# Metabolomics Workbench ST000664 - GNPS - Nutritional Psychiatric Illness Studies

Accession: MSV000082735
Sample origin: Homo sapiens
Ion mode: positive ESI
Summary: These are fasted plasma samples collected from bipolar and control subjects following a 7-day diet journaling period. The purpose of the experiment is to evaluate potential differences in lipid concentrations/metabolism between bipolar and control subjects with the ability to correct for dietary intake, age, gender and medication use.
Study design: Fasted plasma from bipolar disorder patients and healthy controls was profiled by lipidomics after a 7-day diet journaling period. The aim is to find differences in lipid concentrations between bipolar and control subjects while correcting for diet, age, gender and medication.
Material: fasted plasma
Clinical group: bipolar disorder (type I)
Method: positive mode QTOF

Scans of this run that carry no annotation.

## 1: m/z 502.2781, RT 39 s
strong (>30%): 502.2803
medium (5-30%): 415.2063 88.0762 119.0849 485.3568
weak (<5%): 467.3855 431.3540 449.3495 405.9652 467.3581 449.3734 389.3251 217.0134 147.0680 494.5114 59.0492 135.0822 233.1730 70.0681 127.0903

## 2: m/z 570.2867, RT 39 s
strong (>30%): 570.2853 195.0361
medium (5-30%): 116.9680
weak (<5%): 376.2605 134.9782

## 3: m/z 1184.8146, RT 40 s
strong (>30%): 434.3112 809.5633
medium (5-30%): 1184.8130
weak (<5%): 475.3669

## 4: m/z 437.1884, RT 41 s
strong (>30%): 437.1911
medium (5-30%): 377.2636 376.2605
weak (<5%): 256.9667 303.1924 293.2004 316.9912 375.0095 59.0636 302.1902

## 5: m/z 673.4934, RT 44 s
strong (>30%): 673.4966
medium (5-30%): 287.1377 298.2522 553.1016 393.3066
weak (<5%): 615.2825 377.2586 234.1883 414.2195 515.1396 632.1537 115.0763 522.3528 175.1287 632.2042 117.0872 259.0932 575.2893 551.1517 376.2405 286.1516 615.3260

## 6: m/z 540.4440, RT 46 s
strong (>30%): 540.4406 327.2040 184.0723
medium (5-30%): 436.2025 523.4266 414.2250 133.0868 195.0462 505.3518 538.6338 469.2986 419.9761 209.1312 104.1106 523.4443
weak (<5%): 459.3437 443.2650 419.9255 398.2361 309.1918 374.9788 505.3233

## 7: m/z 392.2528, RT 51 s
strong (>30%): 392.2509 308.1929
medium (5-30%): 332.0498 374.2485 224.1405 374.2321 149.0232
weak (<5%): 270.0414 207.1144 288.0568 226.0632 150.0328 287.0771 199.0777 168.0339 57.0709 195.0391 290.1869 113.0603 244.0623 207.1225

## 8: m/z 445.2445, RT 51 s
strong (>30%): 445.2494
medium (5-30%): 59.0623 384.9605
weak (<5%): 346.0266 399.3195 251.1173 392.3257 193.0152 195.0257 410.3241 386.2090 325.0209

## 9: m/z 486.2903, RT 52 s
strong (>30%): 469.3535 451.3447 405.3506 100.1122 387.2005
medium (5-30%): 263.2336 433.3298 433.3504 425.9026 369.3169 468.3801 171.1206

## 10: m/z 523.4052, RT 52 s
strong (>30%): 450.1527 394.0895
medium (5-30%): 393.0905 449.1413 338.0293 449.1606
weak (<5%): 260.9981 337.0233 451.0405 358.9460 83.0505

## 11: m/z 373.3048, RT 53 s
strong (>30%): 373.3042 59.0634 356.2331 356.2049
medium (5-30%): 356.1224 313.1628 356.1134 271.1628 245.2254
weak (<5%): 263.2351 253.1620

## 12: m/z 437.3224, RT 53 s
strong (>30%): 256.9675 357.2410 374.2424 308.1953
medium (5-30%): 402.3396 316.9800 420.3382 402.3226 392.2525 377.0101 219.1791 59.0604 419.3090 401.2878 323.1227 195.1414 419.3423 392.2884 373.3007 274.9735 145.0941
weak (<5%): 402.2448

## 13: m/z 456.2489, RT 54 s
strong (>30%): 421.3306 439.3437 403.3235 456.2497
medium (5-30%): 375.3202 321.2396 385.3112 303.2241 385.2934 375.3390 357.3111 88.0770 223.1663 177.1610 109.1008 305.2489 189.1737
weak (<5%): 393.3373 163.1459 279.2305 251.2021 249.2175

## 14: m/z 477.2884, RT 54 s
strong (>30%): 477.2920 390.2379
medium (5-30%): 460.3693 363.3227 377.2746 419.2729 282.2473 282.2545 417.1530 417.2308 393.0861 417.2669 378.2580 133.1032
weak (<5%): 281.2399

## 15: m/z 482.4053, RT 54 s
strong (>30%): 447.3472 465.3671 429.3365 482.4016 411.3267
medium (5-30%): 283.1767 401.3399 419.3505 387.3255 331.2560 195.0345 329.2484 402.2561 447.3826 279.2367 303.2338
weak (<5%): 315.2322 391.3414 133.0826 285.2218 275.2216 251.1954

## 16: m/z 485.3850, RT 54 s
strong (>30%): 432.3533 404.3687 467.3564 450.3649 468.3682 468.3934 414.3359
medium (5-30%): 450.3491 432.3235 195.0350 414.3525 136.1350 386.3487 291.2334 485.3885 403.3933 390.3564 291.2816 123.1181 67.0574
weak (<5%): 162.1281 299.2613

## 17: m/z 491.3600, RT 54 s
strong (>30%): 491.3593 392.2440 308.2003
medium (5-30%): 374.2465 473.3711 100.1173 368.9957 326.9840 240.0855 195.0316
weak (<5%): 217.0194 433.2559 374.2775 387.0050

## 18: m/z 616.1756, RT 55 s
strong (>30%): 616.1761
medium (5-30%): 557.1643 599.4281
weak (<5%): 175.1328 233.1738 614.1912 557.1293 117.0910 614.2558 498.1559 598.4050 555.8482 555.9780 407.2846

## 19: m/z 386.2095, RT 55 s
strong (>30%): 369.1844 313.1183
medium (5-30%): 386.2088 257.0563 83.0505 175.0154 227.0476
weak (<5%): 369.1219 369.2219 327.0810

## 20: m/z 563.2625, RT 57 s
strong (>30%): 563.2626
medium (5-30%): 59.0635 503.3069 195.0338
weak (<5%): 503.1224 116.9712 546.2012 225.1744 369.1417 195.0591 528.9099 521.3325

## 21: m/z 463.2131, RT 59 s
strong (>30%): 463.2142
medium (5-30%): 59.0625 376.2469 446.1075 376.2810 381.1066 342.9731
weak (<5%): 430.1041 399.3271 88.0774 298.1268 59.0762 195.0406 277.2222 409.3061

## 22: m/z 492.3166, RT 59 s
strong (>30%): 492.3112 475.3045 363.1719 419.2475
medium (5-30%): 475.2325 184.0774 88.0742 104.1061 307.1086 430.0359 404.3658 251.0397 251.0530
weak (<5%): 353.1797 165.0286

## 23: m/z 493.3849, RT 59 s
strong (>30%): 195.0330 476.3052 363.1636 420.2643 184.0726 451.1585 433.0108 420.2374 299.1092 364.1790 476.2864
medium (5-30%): 147.1171 217.0227 439.3459 318.2182 134.9838 238.9975 364.1602 195.0555 116.9685 89.0761
weak (<5%): 104.1038

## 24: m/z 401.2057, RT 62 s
strong (>30%): 59.0632 296.9570
medium (5-30%): 289.0692 240.2299 353.1980 340.9774 338.9711 214.9515 220.9562 343.0832 187.1696 97.0678 383.3219 152.1658 147.1093 296.9787 383.3371
weak (<5%): 269.1870 194.9321

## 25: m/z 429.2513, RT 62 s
strong (>30%): 429.2536
medium (5-30%): 371.0471 59.0623 368.9983 263.1316 383.3345 268.2605 367.1061 371.0635 195.0290 385.2378 369.2522 346.3316 328.9995 309.1757
weak (<5%): 59.0731 195.0350 368.9851 249.1624 57.0784 57.0713 116.9717

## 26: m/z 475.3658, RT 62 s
strong (>30%): 376.2609
medium (5-30%): 100.1135 457.3794 415.3175
weak (<5%): 440.3327 412.3495 376.2940 361.1047 394.2637 343.2589 256.9674 85.1020

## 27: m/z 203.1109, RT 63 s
strong (>30%): 101.0093 143.0548 82.9986
medium (5-30%): 119.0192 111.0092 120.9664 143.0162 143.0291 84.0016 203.1111 155.0832 96.0756 161.0623
weak (<5%): 185.0913 59.0665

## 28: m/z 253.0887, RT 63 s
strong (>30%): 195.0358 116.9680 59.0629
medium (5-30%): 253.0861 134.9774
weak (<5%): 88.9367 114.9512 152.9883

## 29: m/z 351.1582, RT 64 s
strong (>30%): 277.0851 193.0632 351.1549
medium (5-30%): 259.0742 231.0723 249.0793 232.9878 233.0654 221.0541 92.0672 333.1992 295.0923 91.0560

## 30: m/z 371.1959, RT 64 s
strong (>30%): 371.1933 59.0629 268.2567 315.1330 195.0354 116.9673 279.0959
medium (5-30%): 175.0128 310.9963 329.0082 195.0504 153.0036 353.0341 129.0540 103.0925 57.0721 184.8600
weak (<5%): 293.1717

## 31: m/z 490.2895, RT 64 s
strong (>30%): 490.2861 431.2137
medium (5-30%): 104.1056 285.2455 86.0971
weak (<5%): 145.0447 184.0731 146.9982 146.9795

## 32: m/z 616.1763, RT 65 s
strong (>30%): 616.1765
medium (5-30%): 557.1685 498.1491 557.1911
weak (<5%): 599.4324 498.1782 598.3237 556.3003 175.1254

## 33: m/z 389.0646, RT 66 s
strong (>30%): 195.0359
medium (5-30%): 116.9675 371.0558 389.0661
weak (<5%): 371.0763 152.9887 134.9791 372.2064

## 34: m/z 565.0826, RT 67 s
strong (>30%): 371.0488 506.2292
medium (5-30%): 195.0363 565.0836 505.3226 329.0047 116.9704 505.1228 478.2088 310.9986
weak (<5%): 329.0200 523.3328 449.1752 104.1084 353.0428 353.0614 505.2210

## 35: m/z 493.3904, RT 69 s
strong (>30%): 195.0363 420.2335 457.3556 476.2994
medium (5-30%): 238.9974 363.1823 364.1579 393.0597 308.1183 59.0606 433.0129 252.0536

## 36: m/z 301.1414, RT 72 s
strong (>30%): 301.1408
medium (5-30%): 165.9767 180.9775
weak (<5%): 267.0024 241.0046 166.9827 284.2823 255.1189 98.9744 238.9975 245.0801 283.0995 283.2135 224.0363 259.0135 255.0945 166.9916 132.9305 284.1905 122.0117

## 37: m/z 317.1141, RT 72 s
strong (>30%): 317.1158
medium (5-30%): 256.9630 264.2439 282.2554 196.9508
weak (<5%): 86.0951 98.9777 300.2727 282.2417 272.8606 300.2519 282.2144 246.2252 58.0695 196.9173 300.1969

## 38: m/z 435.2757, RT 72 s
strong (>30%): 305.1404 193.0127 314.9873
medium (5-30%): 195.0369 375.0012 323.1416 417.3503 305.1718 355.2784 59.0643
weak (<5%): 315.1601 137.0238 57.0715 418.3153 332.9945 71.0894

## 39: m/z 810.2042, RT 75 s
strong (>30%): 616.1776 810.2095
weak (<5%): 793.5315 557.1827

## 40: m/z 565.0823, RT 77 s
strong (>30%): 371.0533
medium (5-30%): 195.0348 329.0073 565.0780 116.9674
weak (<5%): 310.9988 268.9499 353.0474 520.3504

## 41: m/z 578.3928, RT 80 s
strong (>30%): 520.3385
medium (5-30%): 184.0732 578.3902 502.3264
weak (<5%): 104.1074

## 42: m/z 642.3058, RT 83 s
strong (>30%): 642.3085 582.2849
medium (5-30%): 343.1901 526.2568
weak (<5%): 523.2156 479.1899 104.1094 477.1716 584.2438 372.0513 296.0681 463.1938 195.0317 448.3470 606.2491 584.3041 598.2617 477.2038 544.3354 580.2837 625.4700 560.2811

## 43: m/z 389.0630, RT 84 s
strong (>30%): 195.0362
medium (5-30%): 116.9681 371.0547 389.0670
weak (<5%): 134.9783

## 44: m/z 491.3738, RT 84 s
strong (>30%): 491.3699
medium (5-30%): 473.3628 431.1703 195.0361 455.3400 375.1089 431.2613 387.0000 375.3231
weak (<5%): 267.0444 59.0496 437.3396 184.0715 431.2145 297.2009 474.3369 175.1307 297.1170 279.1141 59.0654 483.3501 119.0779

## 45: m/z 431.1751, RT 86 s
strong (>30%): 431.1749 237.0830 195.0349
medium (5-30%): 375.1098 116.9687 223.0518 243.0167 319.0432
weak (<5%): 59.0643 311.2247 279.1120 147.1157 280.1488 83.0531 251.1835 217.1187 215.1439 385.3121 162.9514 195.0576 134.9799 413.3226

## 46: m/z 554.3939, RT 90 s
strong (>30%): 496.3401 184.0730
medium (5-30%): 554.3944
weak (<5%): 478.3287 519.4019

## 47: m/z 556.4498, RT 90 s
strong (>30%): 521.4194 539.4260 503.4071
medium (5-30%): 556.4468 498.3449 391.3555 485.3976 379.2825 184.0720 343.2664 405.3765
weak (<5%): 415.2884 223.1680 375.3591 467.3810 371.2258 497.3430 279.2379 357.0653 361.2825 281.2476 373.1031

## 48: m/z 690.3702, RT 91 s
strong (>30%): 496.3395 184.0721
medium (5-30%): 690.3666
weak (<5%): 478.3301 217.0161

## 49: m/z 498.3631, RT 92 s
strong (>30%): 184.0729 185.0760 186.0770
medium (5-30%): 480.3301 124.9997
weak (<5%): 86.0978

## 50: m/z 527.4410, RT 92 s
strong (>30%): 527.4384 59.0627
weak (<5%): 386.2831 509.2825 327.2080 510.4104 328.1936 195.0321 469.1571 328.2122 195.0455 184.0713 219.1809 133.0848 177.1129 510.3287

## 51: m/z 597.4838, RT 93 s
strong (>30%): 597.4807
medium (5-30%): 535.2885 498.3486 59.0628 184.0726 497.3420 517.3684 498.3835 195.0333
weak (<5%): 479.2760 580.1579 478.2538 479.2583 104.1110 579.4667 453.1888 580.1925 403.2022 185.0722 517.3462 475.1989 553.3142

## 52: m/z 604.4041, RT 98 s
strong (>30%): 546.3540
medium (5-30%): 184.0734 528.3413
weak (<5%): 104.1072

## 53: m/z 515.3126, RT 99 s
strong (>30%): 515.3134
medium (5-30%): 478.3293 104.1079 313.2711
weak (<5%): 485.7765 162.9464 431.1801 419.1926 485.8014 476.7647 478.2628 478.2837 184.0701 263.2403 316.9388 192.9504 295.1898 71.0727 475.2116 346.9542 240.0964 118.9181

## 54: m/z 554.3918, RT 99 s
strong (>30%): 496.3392
medium (5-30%): 184.0734 554.3911 478.3297
weak (<5%): 104.1075

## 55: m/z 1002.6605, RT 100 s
strong (>30%): 1002.6570 991.6710
medium (5-30%): 496.3378 534.2990 518.3182
weak (<5%): 459.2430 510.3494 184.0704 599.4405 104.1078 754.9930 496.3710 616.1790 478.3135 992.6620 910.5424 519.3307 999.4545 475.2099 478.3492

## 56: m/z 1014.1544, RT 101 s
strong (>30%): 518.3197 459.2451
medium (5-30%): 519.3276 1014.1474
weak (<5%): 104.1069 1010.3864 496.3364 460.2455

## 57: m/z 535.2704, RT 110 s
strong (>30%): 535.2783
medium (5-30%): 59.0619 476.2247 517.4355
weak (<5%): 255.1572 475.2018 518.3984 414.9472 256.9655 104.1072 475.3446 432.9839 414.9679 239.1619 229.0016 500.3679 195.0409 482.3489 195.0295 116.9661

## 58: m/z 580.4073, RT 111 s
strong (>30%): 522.3554
medium (5-30%): 184.0734 580.4025 504.3412
weak (<5%): 104.1074

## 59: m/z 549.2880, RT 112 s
strong (>30%): 549.2958
medium (5-30%): 184.0731 490.2402 59.0631
weak (<5%): 195.0341 531.3739 162.9596 185.0726 229.0114 531.4504 435.1785 427.0089 116.9668 175.1345 100.1174 355.2764 489.2456

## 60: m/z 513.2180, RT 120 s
strong (>30%): 457.1491 513.2195
medium (5-30%): 184.0730 185.0759 319.1954 186.0790 460.3810 495.3481 432.3969 232.9808 148.8851 495.3706 494.3503 496.3964 195.0269
weak (<5%): 105.1121 104.1052 250.9964 124.9973 146.8716 330.2921 187.0787

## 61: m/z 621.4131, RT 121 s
strong (>30%): 522.3518 466.1926 341.1833 563.4333
medium (5-30%): 604.3928 465.1842 232.9884 563.4177 533.3334 427.0156 427.3744 563.2262 534.3850 435.1661 184.0706 398.2185 341.2061 561.1899 561.3772 195.0300 427.0389 185.0838

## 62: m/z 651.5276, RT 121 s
strong (>30%): 651.5318
medium (5-30%): 457.3286 59.0615 510.3503 591.2783 184.0721 510.3365 474.2671
weak (<5%): 593.4647

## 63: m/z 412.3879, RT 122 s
strong (>30%): 412.3858 59.0620 218.0212 217.0144
medium (5-30%): 100.1121 293.0062 232.9869 395.3052 148.8814 352.0294 311.0103 377.3422 250.9891
weak (<5%): 150.0322 146.8717 308.1984 218.1504 352.0441 88.0759 83.0967
